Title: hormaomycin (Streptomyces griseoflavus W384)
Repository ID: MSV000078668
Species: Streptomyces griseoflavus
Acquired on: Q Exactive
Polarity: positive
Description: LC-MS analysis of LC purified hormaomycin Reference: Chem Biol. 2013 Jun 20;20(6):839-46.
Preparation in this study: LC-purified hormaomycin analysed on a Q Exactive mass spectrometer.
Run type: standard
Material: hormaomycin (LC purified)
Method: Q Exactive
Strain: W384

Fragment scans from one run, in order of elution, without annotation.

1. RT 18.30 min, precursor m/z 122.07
+++, > 20 % | 82.053
++, 5–20 % | 122.071
+, ≤ 5 % | 81.045

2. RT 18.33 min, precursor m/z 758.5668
+++, > 20 % | 55.055,67.055,69.071,81.070,83.086,95.086,97.101,109.101,184.073,617.549,618.552
++, 5–20 % | 86.097,92.046,93.070,107.085,121.101,123.117,135.116,149.132,265.252,322.310
+, ≤ 5 % | 79.055,85.102,125.000,137.132

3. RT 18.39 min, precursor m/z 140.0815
+++, > 20 % | 58.029,98.072,99.056,100.076,122.071,138.102,140.081
++, 5–20 % | 56.050,57.045,58.066,59.061,68.050,70.066,71.061,72.045,81.045,82.065,83.061,95.061,96.056,97.076,98.048,98.097,99.092,121.076,123.091
+, ≤ 5 % | 54.034,60.045,69.045,72.081,94.065,96.081,100.051,111.092,112.087

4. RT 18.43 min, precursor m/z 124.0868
+++, > 20 % | 124.087
++, 5–20 % | 83.061
+, ≤ 5 % | 56.050,59.061,68.050,70.066,81.045,82.065,84.045,84.056,84.064,84.081,85.076,86.084,107.060,109.076

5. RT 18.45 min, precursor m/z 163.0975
+++, > 20 % | 54.035,60.045,81.045,82.053,83.061,105.070,120.081,122.071,123.079,124.087,163.097
++, 5–20 % | 83.024,95.061,120.056,121.064,121.076,136.087,140.081,148.086
+, ≤ 5 % | 68.050,83.056,93.045,97.076,98.072,107.060,110.071,121.084,124.050,134.071,161.081

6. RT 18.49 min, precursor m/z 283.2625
+++, > 20 % | 55.055,57.071,67.055,69.071,71.086,81.070,83.050,83.086,85.029,85.102,95.086,97.102,101.060,109.101,123.117,283.262
++, 5–20 % | 59.050,71.050,86.032,89.060,93.070,97.065,107.085,111.117,115.075,121.101,135.116,137.131,149.132,281.247
+, ≤ 5 % | 70.074,96.090,99.044,102.063,247.240,265.251

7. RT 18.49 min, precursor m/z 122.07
+++, > 20 % | 82.053,122.071
++, 5–20 % | 81.045
+, ≤ 5 % | 83.061,95.061

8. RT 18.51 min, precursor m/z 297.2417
+++, > 20 % | 57.071,67.055,69.070,71.086,81.034,81.070,83.050,83.086,85.102,95.049,95.086,97.065,97.101,99.044,109.101,121.101,139.075,183.138,221.189,279.231
++, 5–20 % | 55.055,71.050,79.055,85.029,85.065,87.044,93.070,107.086,109.065,111.080,123.117,133.101,137.132,153.090,237.220,256.263

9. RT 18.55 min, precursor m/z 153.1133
+++, > 20 % | 69.045,70.066,72.081,83.061,85.076,95.061,109.076,110.071,111.080,111.092,112.051,112.087,124.087,136.087,151.097,153.113
++, 5–20 % | 56.050,58.066,59.061,68.050,71.061,72.045,84.056,88.005,89.060,94.065,96.081,97.010,97.076,111.056,111.068,113.071,114.102,125.082,135.091,151.086

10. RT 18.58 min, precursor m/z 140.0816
+++, > 20 % | 58.029,97.076,98.072,99.056,100.076,122.071,138.102,140.081
++, 5–20 % | 56.050,57.045,58.066,59.061,70.066,71.061,72.045,72.081,81.045,82.065,83.061,85.040,94.065,95.061,96.056,96.081,98.048,98.097,98.985,99.092,111.092,121.076,123.055,123.091
+, ≤ 5 % | 54.035,68.050,69.045,112.087

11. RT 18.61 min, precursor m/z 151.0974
+++, > 20 % | 67.030,68.050,69.045,70.066,83.061,89.060,109.076,110.071,111.079,111.091,112.087,124.087,149.082,151.097
++, 5–20 % | 56.050,58.066,81.045,82.066,84.056,85.076,87.004,88.004,93.045,95.061,97.010,97.076,107.060,108.056,108.068,110.083,111.056,122.072,123.092,134.071,135.091,136.086

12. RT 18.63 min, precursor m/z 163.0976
+++, > 20 % | 54.035,60.045,81.045,82.053,83.061,105.070,120.081,122.071,123.079,124.087,148.086,163.097
++, 5–20 % | 83.024,95.061,103.054,107.060,120.056,121.063,121.076,121.084,124.050,136.086,140.081,161.081
+, ≤ 5 % | 83.056,97.076

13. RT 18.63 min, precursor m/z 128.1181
+++, > 20 % | 59.061,70.066,85.040,85.076,87.056,111.092,126.102
++, 5–20 % | 58.066,60.045,68.050,82.066,83.061,84.056,84.081,86.060,86.097,87.092,88.076,109.076,112.095,126.066,128.118
+, ≤ 5 % | 56.050,71.069,72.081,81.045,86.080,99.092

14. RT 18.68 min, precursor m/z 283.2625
+++, > 20 % | 55.055,57.071,67.055,69.071,71.050,71.086,81.070,83.050,83.086,85.029,85.101,95.086,97.065,97.101,101.060,109.101,115.075,121.101,135.116,283.261
++, 5–20 % | 59.050,60.045,71.013,89.060,93.070,107.085,111.117,123.117,133.086,149.133,247.241
+, ≤ 5 % | 70.074,73.065,96.089,137.132,225.220

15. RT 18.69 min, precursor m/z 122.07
+++, > 20 % | 82.053
++, 5–20 % | 122.071
+, ≤ 5 % | 81.045,83.061

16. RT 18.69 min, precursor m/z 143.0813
+++, > 20 % | 59.061,60.045,85.040,100.076,101.071,121.966
++, 5–20 % | 56.050,58.066,70.066,83.061,84.045,84.081,97.076,99.055,99.092,100.051,100.087,102.067,125.107,143.081
+, ≤ 5 % | 72.081,84.056,85.077,86.061,98.071,102.074,103.050

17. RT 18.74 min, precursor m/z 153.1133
+++, > 20 % | 68.050,70.066,72.081,83.061,85.076,95.061,109.076,110.071,111.080,111.092,112.051,112.087,136.086,151.097,153.113
++, 5–20 % | 56.050,58.066,59.061,69.045,71.061,72.045,82.065,84.056,88.005,89.060,94.065,96.081,97.010,97.076,98.007,111.055,111.067,113.071,113.107,124.087,151.086

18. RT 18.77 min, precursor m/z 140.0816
+++, > 20 % | 56.050,58.029,97.076,98.072,99.056,100.076,122.071,138.102,140.081
++, 5–20 % | 57.045,58.066,59.061,68.050,69.045,70.066,71.061,72.045,72.081,81.045,82.066,83.061,94.066,95.061,96.081,98.048,98.097,98.985,99.092,111.092,112.087,121.076,123.055,123.091
+, ≤ 5 % | 54.035,96.056,114.103

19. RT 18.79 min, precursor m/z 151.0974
+++, > 20 % | 67.030,68.050,69.045,70.066,83.061,89.060,109.076,110.071,111.079,111.091,124.087,149.082,151.097
++, 5–20 % | 56.050,73.065,81.045,82.066,84.056,85.076,87.004,93.045,94.065,95.061,97.010,97.076,107.060,108.056,108.068,110.083,111.056,112.087,122.071,123.092,133.077,134.071,135.091

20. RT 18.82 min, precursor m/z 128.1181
+++, > 20 % | 59.061,70.066,85.040,85.076,111.092,126.102
++, 5–20 % | 58.066,60.045,68.050,82.065,83.061,84.056,84.081,86.061,87.056,87.092,109.076,112.095,126.066,128.118
+, ≤ 5 % | 56.050,71.069,72.082,81.045,86.007,86.080,86.084,86.097,88.076

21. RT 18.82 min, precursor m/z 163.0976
+++, > 20 % | 54.035,60.045,81.045,82.053,83.061,105.070,120.081,122.071,123.079,124.087,163.097
++, 5–20 % | 68.050,83.024,95.061,97.076,107.060,120.056,121.064,121.077,121.084,124.050,136.087,140.081,148.086
+, ≤ 5 % | 146.071,161.082

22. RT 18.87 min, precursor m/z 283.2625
+++, > 20 % | 55.055,57.071,67.055,69.070,71.086,81.070,83.050,83.086,85.029,85.102,95.086,97.101,101.060,109.101,283.262
++, 5–20 % | 59.050,60.045,71.050,85.065,89.060,93.070,97.065,107.086,111.117,115.075,121.101,123.117,135.116,137.132
+, ≤ 5 % | 70.074,96.089,102.063,111.081,149.132

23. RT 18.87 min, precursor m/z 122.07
+++, > 20 % | 82.053
++, 5–20 % | 122.071
+, ≤ 5 % | 81.045

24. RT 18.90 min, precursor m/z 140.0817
+++, > 20 % | 59.061,85.040,98.072,100.076,101.071
++, 5–20 % | 56.050,58.029,58.066,60.045,70.066,83.061,84.045,84.081,95.061,97.076,99.056,99.092,100.051,100.087,122.071,125.107,140.082
+, ≤ 5 % | 72.045,72.081,82.066,85.076,111.092,112.087,123.091

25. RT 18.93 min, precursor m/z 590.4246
+++, > 20 % | 57.071,71.086,85.102,89.060,101.071,121.065,133.086,247.205,291.232
++, 5–20 % | 59.061,67.055,81.070,87.044,91.055,93.070,107.085,165.090,177.112
+, ≤ 5 % | 69.070,83.086,85.076,92.039,95.086,109.101,119.085,147.080,149.095,209.116,248.208,291.261,292.235

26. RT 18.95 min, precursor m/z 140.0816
+++, > 20 % | 56.050,58.029,97.076,98.072,99.056,100.076,122.071,138.102,140.082
++, 5–20 % | 57.045,58.066,59.061,60.045,68.050,70.066,71.061,72.045,72.081,81.045,82.066,83.061,94.065,95.061,96.056,96.081,98.048,98.096,99.092,100.051,111.092,121.076,123.092
+, ≤ 5 % | 55.055,69.045,112.087,138.066

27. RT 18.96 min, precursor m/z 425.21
+++, > 20 % | 365.193,423.376,425.213
++, 5–20 % | 71.086,92.039,95.016,281.135,295.244
+, ≤ 5 % | 62.990,90.115,133.068,275.927,303.195,313.254,366.195

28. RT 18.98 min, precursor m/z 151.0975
+++, > 20 % | 67.030,68.050,69.045,70.066,83.061,89.060,109.076,110.071,111.079,111.091,124.087,149.081,151.097
++, 5–20 % | 58.066,81.045,82.066,84.056,85.076,87.004,88.005,93.045,95.061,97.010,97.076,107.060,108.056,108.068,110.083,111.056,112.087,122.071,123.092,133.076,134.071,135.055,135.091

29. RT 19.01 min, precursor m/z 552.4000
+++, > 20 % | 130.086,227.138
++, 5–20 % | 228.141
+, ≤ 5 % | 465.240

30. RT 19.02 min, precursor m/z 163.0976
+++, > 20 % | 54.035,60.045,81.045,82.053,83.061,105.070,120.081,122.071,123.079,124.087,148.087,163.097
++, 5–20 % | 83.024,95.061,107.060,120.056,121.064,121.076,124.050,136.087,140.081
+, ≤ 5 % | 56.050,98.072,121.084,146.071,147.091,161.082

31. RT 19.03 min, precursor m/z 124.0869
+++, > 20 % | 124.087
++, 5–20 % | 83.061
+, ≤ 5 % | 56.050,58.066,59.061,68.050,70.066,81.045,82.066,84.045,84.056,84.081,85.077,86.084,97.076,107.061,109.076

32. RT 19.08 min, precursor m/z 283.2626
+++, > 20 % | 55.055,57.071,67.055,69.070,71.050,71.086,81.070,83.050,83.086,85.029,95.086,97.102,101.060,109.101,265.178,283.259
++, 5–20 % | 85.102,89.060,93.070,97.065,107.085,121.101,123.117,135.116,157.049,163.075,181.085,195.137,247.169
+, ≤ 5 % | 57.034,72.081,96.089,115.075,153.127,247.241,281.248

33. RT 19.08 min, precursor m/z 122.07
+++, > 20 % | 82.053
++, 5–20 % | 122.071
+, ≤ 5 % | 81.045

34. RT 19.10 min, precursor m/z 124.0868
+++, > 20 % | 124.087
++, 5–20 % | 83.061,85.076
+, ≤ 5 % | 56.050,58.066,59.061,68.050,70.066,81.045,82.066,84.045,84.056,84.064,84.081,85.040,86.084,97.077,98.071,99.092,107.060,109.076,111.092

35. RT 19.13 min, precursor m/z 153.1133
+++, > 20 % | 70.066,83.061,95.061,97.010,109.076,110.071,111.080,111.092,112.051,112.087,136.087,151.097,153.113
++, 5–20 % | 56.050,58.066,59.061,68.050,69.045,71.061,72.045,72.081,82.066,85.076,88.005,89.002,89.060,94.065,96.081,97.076,98.007,111.056,111.068,113.071,114.103,124.087,137.106

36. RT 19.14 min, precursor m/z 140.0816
+++, > 20 % | 58.029,97.076,98.072,99.056,100.076,122.071,138.102,140.081
++, 5–20 % | 56.050,57.045,58.066,59.061,68.050,70.066,71.061,72.045,80.050,81.045,82.065,83.061,94.065,95.061,96.056,96.081,98.048,98.097,99.092,111.092,121.076,123.092
+, ≤ 5 % | 69.045,72.081,100.051,112.087,123.055,138.066

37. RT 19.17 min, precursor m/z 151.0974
+++, > 20 % | 67.030,68.050,69.045,70.066,83.061,89.060,109.076,110.071,111.079,111.092,112.088,122.071,124.087,149.081,151.097
++, 5–20 % | 56.050,58.066,81.045,82.065,84.056,87.004,88.004,93.045,95.061,97.076,107.061,108.056,108.068,109.039,110.083,111.055,133.076,134.071,135.055,135.091,136.086

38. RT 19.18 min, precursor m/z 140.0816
+++, > 20 % | 59.061,98.072,100.076,101.071
++, 5–20 % | 56.050,58.029,58.066,60.045,70.066,83.061,84.045,84.081,85.040,95.061,97.076,99.056,99.092,100.051,100.087,122.071,125.107,140.082
+, ≤ 5 % | 57.045,71.061,72.045,72.081,82.066,85.076,98.097,99.074,111.092,112.087

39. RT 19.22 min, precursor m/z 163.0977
+++, > 20 % | 54.035,81.045,82.053,83.061,105.070,120.081,122.071,123.079,124.087,163.097
++, 5–20 % | 60.045,83.024,95.061,120.055,121.064,136.086,140.081,148.087
+, ≤ 5 % | 83.056,107.060,121.076,121.084,124.050,161.082

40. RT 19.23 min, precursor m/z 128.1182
+++, > 20 % | 59.061,70.066,85.040,85.076,111.092
++, 5–20 % | 58.066,60.045,68.050,82.066,83.061,84.056,84.081,87.056,87.092,109.076,112.095,126.066,126.102,128.118
+, ≤ 5 % | 56.050,72.081,81.045,86.060,86.080,86.097,88.076
